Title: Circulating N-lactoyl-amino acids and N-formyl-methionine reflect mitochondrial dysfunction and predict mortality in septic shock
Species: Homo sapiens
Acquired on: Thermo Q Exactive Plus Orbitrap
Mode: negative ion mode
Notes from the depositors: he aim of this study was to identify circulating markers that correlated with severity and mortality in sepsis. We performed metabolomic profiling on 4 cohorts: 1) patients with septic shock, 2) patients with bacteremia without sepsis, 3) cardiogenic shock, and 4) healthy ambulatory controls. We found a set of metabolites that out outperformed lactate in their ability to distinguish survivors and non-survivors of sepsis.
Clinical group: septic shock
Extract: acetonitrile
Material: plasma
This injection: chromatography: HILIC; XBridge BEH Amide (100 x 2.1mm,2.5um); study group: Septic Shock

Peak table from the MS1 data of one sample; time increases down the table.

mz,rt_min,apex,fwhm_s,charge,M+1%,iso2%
135.971,3.24,1.0e5,19,-,-,-
229.072,3.24,1.0e5,16,-,-,-
365.088,3.24,1.0e5,9,-,-,-
217.072,3.24,8.5e4,13,-,-,-
189.032,3.24,7.6e4,8,-,-,-
96.960,3.24,6.7e4,11,-,-,-
195.053,3.24,6.1e4,7,-,-,-
198.065,3.24,6.0e4,9,-,-,-
135.895,3.26,3.5e5,16,-,-,-
98.967,3.26,3.1e5,13,-,-,-
206.082,3.26,1.9e5,14,-,-,-
279.052,3.26,1.8e5,9,-,-,-
257.078,3.26,1.6e5,8,-,-,-
198.035,3.26,9.1e4,19,-,-,-
476.183,3.26,8.5e4,13,-,-,-
166.860,3.26,7.2e4,13,-,-,-
300.067,3.26,6.4e4,8,-,-,-
96.970,3.28,9.8e5,14,-,-,-
98.025,3.28,7.1e5,32,-,-,-
329.161,3.28,6.1e5,15,-,-,-
154.881,3.28,2.3e5,13,-,-,-
267.109,3.28,2.0e5,12,-,-,-
255.148,3.28,1.5e5,8,-,-,-
160.033,3.28,1.3e5,23,-,-,-
282.778,3.28,1.2e5,12,-,-,-
134.897,3.28,7.2e4,20,-,-,-
116.043,3.28,6.4e4,12,-,-,-
187.134,3.28,6.4e4,11,-,-,-
112.091,3.30,7.1e5,7,-,-,-
152.884,3.30,6.2e5,15,-,-,-
215.092,3.30,6.1e5,16,-,-,-
263.064,3.30,5.8e5,14,-,-,-
150.887,3.30,5.6e5,14,-,-,-
112.011,3.30,3.8e5,12,-,-,-
112.046,3.30,3.7e5,9,-,-,-
367.153,3.30,3.4e5,15,-,-,-
245.061,3.30,3.1e5,10,-,-,-
349.033,3.30,2.5e5,14,-,-,-
222.077,3.30,1.9e5,14,-,-,-
112.039,3.30,1.8e5,14,-,-,-
112.045,3.30,1.4e5,10,-,-,-
137.892,3.30,1.3e5,17,-,-,-
232.976,3.30,1.2e5,19,-,-,-
217.108,3.30,1.2e5,15,-,-,-
148.034,3.30,1.1e5,7,-,-,-
271.119,3.30,1.0e5,14,-,-,-
126.056,3.30,1.0e5,19,-,-,-
325.050,3.30,9.9e4,21,-,-,-
134.047,3.30,9.6e4,9,-,-,-
299.150,3.30,8.1e4,14,-,-,-
271.041,3.30,7.9e4,13,-,-,-
328.148,3.30,7.6e4,21,-,-,-
347.135,3.30,7.3e4,13,-,-,-
192.050,3.30,6.7e4,15,-,-,-
159.103,3.32,8.8e5,16,1,9,-
245.093,3.32,6.7e5,9,1,19,-
270.044,3.32,6.4e5,10,-,-,-
248.096,3.32,6.2e5,16,1,15,-
268.801,3.32,5.2e5,13,-,-,-
279.099,3.32,4.1e5,10,-,-,-
270.798,3.32,3.8e5,13,-,-,-
210.842,3.32,3.5e5,13,-,-,-
182.013,3.32,3.1e5,15,-,-,-
204.030,3.32,2.5e5,28,-,-,-
181.042,3.32,2.4e5,8,-,-,-
284.775,3.32,2.2e5,12,-,-,-
341.089,3.32,2.2e5,8,-,-,-
262.112,3.32,2.1e5,13,-,-,-
265.060,3.32,2.0e5,14,-,-,-
142.015,3.32,2.0e5,16,-,-,-
161.009,3.32,2.0e5,16,-,-,-
488.193,3.32,1.9e5,8,-,-,-
112.040,3.32,1.6e5,10,-,-,-
377.101,3.32,1.6e5,9,-,-,-
328.757,3.32,1.6e5,12,-,-,-
238.072,3.32,1.5e5,14,-,-,-
216.124,3.32,1.4e5,17,-,-,-
180.012,3.32,1.2e5,14,-,-,-
115.004,3.32,9.7e4,16,-,-,-
210.041,3.32,9.5e4,10,-,-,-
389.182,3.32,9.4e4,14,-,-,-
255.270,3.32,9.4e4,17,-,-,-
369.150,3.32,9.2e4,13,-,-,-
95.014,3.32,8.7e4,21,-,-,-
198.077,3.32,8.7e4,10,-,-,-
168.858,3.32,8.3e4,10,-,-,-
161.072,3.32,7.9e4,8,-,-,-
211.098,3.32,7.7e4,8,-,-,-
341.124,3.33,9.8e5,9,1,17,-
313.057,3.33,9.7e5,14,1,16,-
311.071,3.33,9.3e5,14,1,16,-
217.027,3.33,8.4e5,12,-,-,-
291.112,3.33,7.8e5,14,1,15,31
149.072,3.33,5.0e5,8,-,-,-
361.151,3.33,4.6e5,14,1,17,-
410.058,3.33,4.3e5,13,1,20,30
162.023,3.33,4.3e5,15,-,-,-
198.059,3.33,3.8e5,7,1,24,-
266.804,3.33,3.4e5,10,-,-,-
127.015,3.33,3.4e5,15,-,-,-
